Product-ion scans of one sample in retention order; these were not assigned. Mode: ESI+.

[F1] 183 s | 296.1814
data:
- [89.0587, 100]
- [133.0838, 77]
- [124.0802, 54]
- [177.1092, 36]
- [155.0960, 24]
- [134.0906, 20]
- [217.1054, 16]
- [168.1043, 15]
- [155.0325, 13]
- [80.0537, 12]
- [160.0751, 12]
- [176.0725, 12]
- [102.0638, 11]
- [291.0179, 11]
- [190.0585, 11]
- [292.0887, 11]
- [132.8841, 10]
- [234.0675, 10]
- [264.1622, 10]
- [285.1859, 10]
- [87.0419, 9]
- [192.1330, 9]
- [193.0164, 9]
- [233.1478, 9]
- [169.1589, 9]
- [81.0331, 8]
- [127.0330, 8]
- [179.0027, 8]

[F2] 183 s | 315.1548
data:
- [315.1559, 100]
- [207.0537, 14]
- [277.0953, 9]
- [89.0576, 8]
- [251.0712, 8]
- [271.1299, 7]
- [293.1395, 7]
- [120.0778, 6]
- [188.1031, 6]
- [262.1199, 6]
- [233.0693, 6]
- [240.1099, 6]
- [133.0847, 5]
- [164.1024, 5]
- [122.0623, 5]
- [155.0988, 5]
- [280.1071, 5]
- [102.0725, 5]
- [313.1910, 4]
- [114.9273, 4]
- [168.1037, 4]
- [189.0333, 4]
- [296.6776, 4]
- [158.0512, 4]
- [211.1184, 4]
- [228.0605, 4]
- [188.0093, 3]
- [191.0185, 3]

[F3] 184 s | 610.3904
data:
- [608.3860, 100]
- [591.3591, 43]
- [133.0847, 24]
- [89.0587, 20]
- [592.3632, 11]
- [177.1106, 10]
- [610.3913, 7]

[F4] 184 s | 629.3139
data:
- [629.3112, 100]
- [627.3232, 26]
- [401.1750, 4]
- [351.0956, 3]
- [169.0018, 3]
- [315.1476, 3]
- [361.1100, 3]
- [621.7809, 3]
- [515.1666, 2]
- [571.2053, 2]
- [626.0194, 2]
- [225.0988, 2]
- [250.1561, 2]
- [626.2048, 2]
- [157.1008, 2]
- [162.0582, 2]
- [235.1287, 2]
- [270.1549, 2]
- [626.2773, 2]
- [627.2132, 2]
- [278.1157, 2]
- [309.1784, 2]
- [612.9683, 2]
- [549.2747, 2]
- [111.1144, 2]
- [182.0539, 2]
- [291.0659, 2]
- [303.1285, 2]

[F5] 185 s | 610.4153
data:
- [608.3850, 100]
- [591.3593, 44]
- [89.0583, 32]
- [133.0843, 30]
- [592.3622, 13]
- [177.1110, 12]
- [221.1373, 4]

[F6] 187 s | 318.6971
data:
- [89.0582, 100]
- [133.0854, 68]
- [124.0789, 24]
- [177.1102, 24]
- [155.0994, 19]
- [80.0552, 19]
- [102.0673, 16]
- [146.0935, 11]
- [221.1372, 8]
- [243.1493, 7]
- [164.1042, 7]
- [168.1061, 6]
- [142.0928, 5]
- [317.1348, 5]
- [90.0628, 5]
- [107.0725, 5]
- [159.0953, 5]
- [87.0425, 4]
- [179.1191, 4]

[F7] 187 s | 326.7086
data:
- [182.0795, 100]
- [164.0697, 92]
- [89.0579, 44]
- [136.0744, 30]
- [177.1114, 27]
- [133.0853, 25]
- [126.0921, 14]
- [155.0957, 12]
- [318.6976, 8]
- [102.0672, 8]
- [124.0797, 8]
- [318.1993, 7]
- [119.0828, 6]
- [199.1276, 5]
- [166.0910, 5]
- [183.0855, 5]
- [208.1284, 5]
- [125.0862, 5]
- [186.1200, 4]

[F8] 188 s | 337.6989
data:
- [166.0889, 100]
- [144.0757, 95]
- [188.1004, 92]
- [133.0845, 77]
- [210.1144, 63]
- [329.1847, 55]
- [89.0588, 49]
- [233.0673, 36]
- [315.1493, 33]
- [175.0976, 26]
- [189.0455, 24]
- [221.1367, 22]
- [251.0790, 20]
- [218.1521, 19]
- [207.0542, 18]
- [195.1118, 18]
- [144.0405, 17]
- [307.2507, 17]
- [134.0601, 16]
- [165.0847, 16]
- [336.1695, 16]
- [141.9512, 14]
- [272.1406, 14]
- [318.7008, 14]
- [230.1247, 13]
- [252.0824, 13]
- [319.2814, 13]
- [227.1010, 13]

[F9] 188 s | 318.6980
data:
- [89.0585, 100]
- [133.0846, 81]
- [177.1125, 37]
- [80.0543, 22]
- [155.0984, 18]
- [124.0797, 14]
- [221.1346, 12]
- [146.0924, 11]
- [102.0639, 8]
- [317.1410, 7]
- [111.0744, 5]
- [317.1902, 5]
- [131.0685, 4]
- [229.0973, 4]
- [178.1208, 4]

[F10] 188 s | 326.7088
data:
- [164.0697, 100]
- [182.0796, 86]
- [89.0588, 53]
- [133.0839, 30]
- [136.0739, 26]
- [177.1118, 26]
- [102.0666, 17]
- [188.1035, 11]
- [146.0912, 10]
- [126.0893, 10]
- [155.0991, 10]
- [165.0737, 10]
- [318.6890, 9]
- [183.0808, 8]
- [318.1983, 7]
- [80.0519, 7]
- [199.1235, 7]
- [175.0982, 6]
- [163.0761, 6]
- [166.0864, 6]
- [182.0178, 5]
- [239.0837, 5]
- [124.0769, 4]
- [144.0729, 4]
- [227.1282, 4]
- [117.0572, 4]

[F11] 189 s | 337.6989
data:
- [89.0573, 100]
- [133.0849, 76]
- [188.1011, 74]
- [329.1860, 68]
- [166.0904, 51]
- [265.1678, 36]
- [293.1410, 29]
- [233.0699, 27]
- [194.0832, 25]
- [321.1585, 25]
- [171.1218, 24]
- [210.1112, 24]
- [307.0848, 23]
- [240.1094, 23]
- [288.0284, 23]
- [274.1442, 22]
- [132.0467, 21]
- [151.0676, 21]
- [244.1561, 21]
- [254.1399, 21]
- [237.1262, 20]
- [259.0175, 19]
- [284.0372, 19]
- [320.1902, 19]
- [287.1534, 19]
- [316.6718, 19]
- [319.1902, 19]
- [329.6823, 19]

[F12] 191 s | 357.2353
data:
- [89.0591, 100]
- [133.0834, 98]
- [340.2101, 67]
- [340.7098, 45]
- [177.1096, 39]
- [221.1393, 29]
- [243.1482, 26]
- [210.1191, 23]
- [351.2026, 20]
- [341.2057, 16]
- [166.0937, 16]
- [337.1724, 13]
- [207.0480, 13]
- [126.0906, 11]
- [232.1259, 11]
- [155.0967, 10]
- [196.0955, 9]
- [254.1412, 9]
- [350.2125, 9]
- [296.0994, 8]
- [199.1650, 8]
- [205.0477, 8]
- [218.0967, 8]
- [355.1504, 8]
- [190.0502, 7]
- [232.0997, 7]
- [316.6739, 7]
- [276.1564, 7]

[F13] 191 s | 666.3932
data:
- [666.3910, 100]
- [650.3652, 30]
- [649.3685, 17]
- [89.0575, 16]
- [103.0412, 16]
- [323.1725, 13]
- [325.1577, 13]
- [515.7448, 11]
- [139.0774, 10]
- [567.2234, 10]
- [586.2734, 9]
- [287.1203, 9]
- [343.2183, 9]
- [524.2059, 9]
- [380.1114, 8]
- [100.0769, 8]
- [661.3310, 8]
- [664.4436, 8]
- [171.0994, 8]
- [265.0978, 8]
- [289.1623, 8]
- [355.1148, 8]
- [379.1700, 8]
- [591.1605, 8]
- [664.8347, 8]
- [191.0878, 8]
- [192.1005, 8]
- [231.1348, 7]

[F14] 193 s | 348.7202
data:
- [89.0583, 100]
- [133.0844, 84]
- [347.1839, 66]
- [177.1114, 57]
- [180.1009, 28]
- [221.1337, 28]
- [147.0416, 26]
- [199.1252, 22]
- [155.0965, 20]
- [124.0783, 16]
- [340.2111, 16]
- [303.1698, 15]
- [200.1266, 12]
- [87.0413, 10]
- [144.0762, 9]
- [304.1772, 9]
- [265.1696, 9]
- [111.0724, 8]
- [131.0644, 8]
- [188.1047, 7]
- [338.6838, 7]
- [90.0618, 6]
- [117.8431, 6]
- [286.2118, 6]
- [161.0587, 6]
- [154.9442, 6]
- [219.1164, 6]
- [148.0479, 5]

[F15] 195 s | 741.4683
data:
- [741.4703, 100]
- [133.0847, 94]
- [89.0579, 79]
- [723.4351, 46]
- [177.1107, 27]
- [724.4415, 13]
- [87.0416, 13]
- [725.4440, 12]
- [265.1612, 6]
- [131.0686, 6]
- [221.1364, 5]
- [353.2178, 4]
- [134.0876, 4]

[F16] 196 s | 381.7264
data:
- [89.0587, 100]
- [133.0848, 77]
- [373.2146, 40]
- [144.0762, 36]
- [166.0894, 35]
- [188.1026, 33]
- [177.1111, 33]
- [362.7227, 27]
- [210.1157, 22]
- [221.1331, 17]
- [362.2155, 17]
- [232.1247, 13]
- [199.1237, 12]
- [102.0675, 12]
- [276.1500, 12]
- [373.7137, 8]
- [254.1422, 7]
- [178.1124, 6]
- [309.1930, 6]
- [155.0899, 6]
- [351.1998, 6]
- [374.2129, 6]
- [107.0684, 5]
- [90.0609, 5]
- [363.7342, 4]
- [87.0457, 4]

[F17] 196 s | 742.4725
data:
- [740.4666, 100]
- [133.0845, 39]
- [89.0592, 27]
- [723.4434, 20]
- [177.1104, 15]
- [742.4734, 12]
- [724.4545, 5]

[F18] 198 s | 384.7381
data:
- [89.0581, 100]
- [133.0852, 97]
- [177.1118, 60]
- [155.0978, 29]
- [102.0670, 28]
- [124.0806, 23]
- [80.0548, 20]
- [90.0614, 16]
- [199.1246, 11]
- [87.0447, 11]
- [221.1410, 7]
- [111.0724, 6]
- [146.0923, 5]
- [231.0926, 5]
- [249.1046, 5]
- [132.0293, 5]

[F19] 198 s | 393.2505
data:
- [133.0846, 100]
- [89.0586, 84]
- [177.1101, 54]
- [199.1240, 24]
- [155.0981, 22]
- [221.1355, 20]
- [144.0756, 18]
- [384.2400, 18]
- [102.0690, 15]
- [265.1696, 13]
- [124.0795, 12]
- [309.1929, 9]
- [243.1486, 9]
- [134.0862, 8]
- [384.7418, 8]
- [188.1024, 8]
- [90.0614, 7]
- [166.0874, 7]
- [80.0545, 5]
- [146.0935, 5]
- [210.1125, 5]
- [131.0668, 4]

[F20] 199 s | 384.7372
data:
- [133.0843, 100]
- [89.0586, 99]
- [177.1099, 58]
- [102.0654, 29]
- [155.0984, 27]
- [124.0795, 26]
- [80.0524, 14]
- [199.1246, 9]
- [87.0423, 7]
- [131.0690, 7]
- [243.1533, 6]
- [221.1373, 6]
- [90.0629, 6]
- [164.1005, 5]
- [142.0916, 5]
- [383.2044, 5]

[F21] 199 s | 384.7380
data:
- [89.0589, 100]
- [177.1113, 42]
- [133.0848, 42]
- [102.0652, 36]
- [155.0987, 24]
- [199.1241, 15]
- [124.0819, 12]
- [87.0415, 10]
- [168.1037, 10]
- [146.0902, 9]
- [80.0534, 7]
- [134.0878, 6]
- [186.1347, 5]
- [201.0973, 5]
- [90.0495, 5]
- [383.2052, 5]
- [353.2094, 5]
- [150.0481, 5]
- [169.1110, 5]
- [307.1870, 5]
- [111.0682, 5]
- [164.1057, 4]
- [178.1104, 4]
- [196.1047, 4]
- [215.0773, 4]
- [236.1069, 4]
- [363.1724, 4]
- [383.2257, 4]

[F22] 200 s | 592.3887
data:
- [592.3865, 100]
- [133.0840, 50]
- [575.3396, 33]
- [590.3691, 30]
- [89.0562, 27]
- [576.3677, 21]
- [299.0248, 17]
- [180.1010, 17]
- [555.1861, 15]
- [590.2775, 15]
- [177.1069, 14]
- [426.1567, 14]
- [559.0724, 14]
- [589.3589, 13]
- [87.0420, 12]
- [111.9073, 12]
- [152.1033, 12]
- [182.1336, 12]
- [573.3495, 12]
- [81.0317, 11]
- [161.0770, 11]
- [166.0919, 11]
- [354.0977, 11]
- [196.1074, 11]
- [389.2623, 11]
- [420.1873, 11]
- [590.2505, 11]
- [589.3309, 10]

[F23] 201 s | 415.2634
data:
- [89.0586, 100]
- [133.0851, 91]
- [177.1113, 73]
- [199.1240, 27]
- [221.1406, 23]
- [155.0981, 18]
- [406.2460, 16]
- [80.0539, 12]
- [90.0627, 10]
- [243.1458, 9]
- [265.1653, 9]
- [178.1149, 8]
- [406.7545, 7]
- [134.0906, 6]
- [188.1035, 6]
- [413.2009, 6]
- [124.0794, 5]
- [397.2388, 5]
- [283.1726, 5]
- [131.0690, 5]
- [190.1187, 4]
- [168.1069, 4]
- [122.0616, 4]

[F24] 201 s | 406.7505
data:
- [133.0849, 100]
- [89.0582, 83]
- [177.1105, 47]
- [155.0987, 42]
- [199.1246, 18]
- [80.0531, 16]
- [146.0929, 10]
- [221.1341, 10]
- [87.0422, 9]
- [168.1049, 9]
- [193.0511, 8]
- [102.0672, 7]
- [90.0632, 6]
- [283.1717, 6]
- [134.0903, 5]
- [243.1482, 5]
- [149.0287, 4]

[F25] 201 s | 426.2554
data:
- [89.0582, 100]
- [133.0842, 64]
- [417.2405, 59]
- [188.1022, 46]
- [177.1106, 42]
- [166.0885, 40]
- [417.7411, 34]
- [254.1439, 24]
- [144.0757, 18]
- [210.1124, 18]
- [221.1365, 17]
- [232.1243, 15]
- [134.0894, 14]
- [415.2695, 12]
- [407.2558, 12]
- [406.7474, 11]
- [426.2498, 9]
- [117.0887, 8]
- [298.1688, 8]
- [90.0624, 8]
- [252.1688, 6]
- [305.1561, 6]
- [331.1758, 6]
- [102.0683, 5]
- [386.2380, 5]
- [406.2438, 5]
- [415.7693, 5]
- [418.2500, 5]

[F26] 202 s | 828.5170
data:
- [828.5180, 100]
- [133.0842, 35]
- [89.0586, 27]
- [177.1099, 17]
- [811.4954, 10]
- [219.1335, 6]
- [812.5060, 5]
- [87.0401, 4]
- [175.0954, 4]
- [131.0695, 4]
- [824.4147, 3]
- [231.1333, 3]
- [134.0889, 2]
- [703.2717, 2]
- [314.1532, 2]
- [301.1571, 2]
- [574.3371, 2]
- [221.1442, 2]
- [222.1440, 2]
- [230.1344, 2]
- [286.1065, 2]
- [324.0932, 2]
- [421.1627, 2]
- [642.1744, 2]
- [283.1658, 2]
- [605.2235, 2]
- [826.5136, 2]
- [513.2689, 2]

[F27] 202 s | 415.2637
data:
- [133.0850, 100]
- [89.0587, 80]
- [177.1119, 74]
- [406.2512, 27]
- [221.1390, 27]
- [199.1236, 25]
- [87.0423, 14]
- [155.0990, 13]
- [243.1510, 13]
- [166.0892, 10]
- [144.0755, 8]
- [265.1618, 8]
- [178.1165, 7]
- [90.0640, 7]
- [406.7533, 6]
- [107.0681, 6]
- [175.0980, 6]
- [195.1214, 6]
- [131.0707, 5]
- [371.2258, 5]
- [124.0812, 5]
- [134.0875, 5]
- [212.1367, 5]
- [217.0963, 4]
- [309.1859, 4]
- [188.1016, 4]
- [254.1366, 4]

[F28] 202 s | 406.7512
data:
- [133.0842, 100]
- [89.0584, 75]
- [177.1111, 68]
- [102.0668, 27]
- [155.0981, 22]
- [124.0808, 19]
- [221.1416, 16]
- [111.0729, 13]
- [134.0893, 11]
- [87.0422, 11]
- [164.1051, 9]
- [193.0465, 8]
- [175.0978, 7]
- [178.1110, 6]
- [80.0515, 5]
- [190.1109, 5]
- [199.1214, 5]
- [142.0935, 5]
- [145.9308, 4]
- [235.1118, 4]
- [90.0615, 4]
- [131.0685, 4]
- [219.1211, 4]

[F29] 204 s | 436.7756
data:
- [89.0583, 100]
- [133.0852, 84]
- [177.1107, 59]
- [221.1367, 29]
- [155.0985, 27]
- [199.1235, 25]
- [428.2689, 13]
- [188.1027, 13]
- [102.0661, 11]
- [265.1666, 11]
- [87.0422, 8]
- [131.0692, 8]
- [166.0894, 7]
- [243.1520, 7]
- [435.2153, 7]
- [428.7688, 7]
- [168.1092, 6]
- [406.2467, 6]
- [164.1042, 6]
- [144.0774, 6]
- [309.1908, 5]
- [146.0931, 5]
- [219.1212, 5]
- [124.0793, 4]
- [134.0857, 4]
- [80.0512, 4]
- [210.1129, 4]

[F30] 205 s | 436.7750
data:
- [89.0589, 100]
- [133.0850, 84]
- [177.1108, 46]
- [155.0974, 24]
- [221.1368, 23]
- [428.2648, 14]
- [199.1261, 13]
- [265.1602, 11]
- [124.0797, 11]
- [102.0681, 10]
- [243.1480, 10]
- [80.0546, 8]
- [131.0672, 7]
- [428.7572, 5]
- [103.0375, 4]
- [87.0454, 4]
- [210.1193, 4]
- [237.1446, 4]
- [111.0711, 4]

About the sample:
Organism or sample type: Homo sapiens
Acquired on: maXis
Preparation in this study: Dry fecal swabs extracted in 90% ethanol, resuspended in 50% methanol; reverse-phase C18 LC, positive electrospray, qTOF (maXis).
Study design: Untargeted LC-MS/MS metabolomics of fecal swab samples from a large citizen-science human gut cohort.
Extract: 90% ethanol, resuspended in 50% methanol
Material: feces
Clinical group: unhealthy (not otherwise specified)
Study: AmericanGut3K dataset
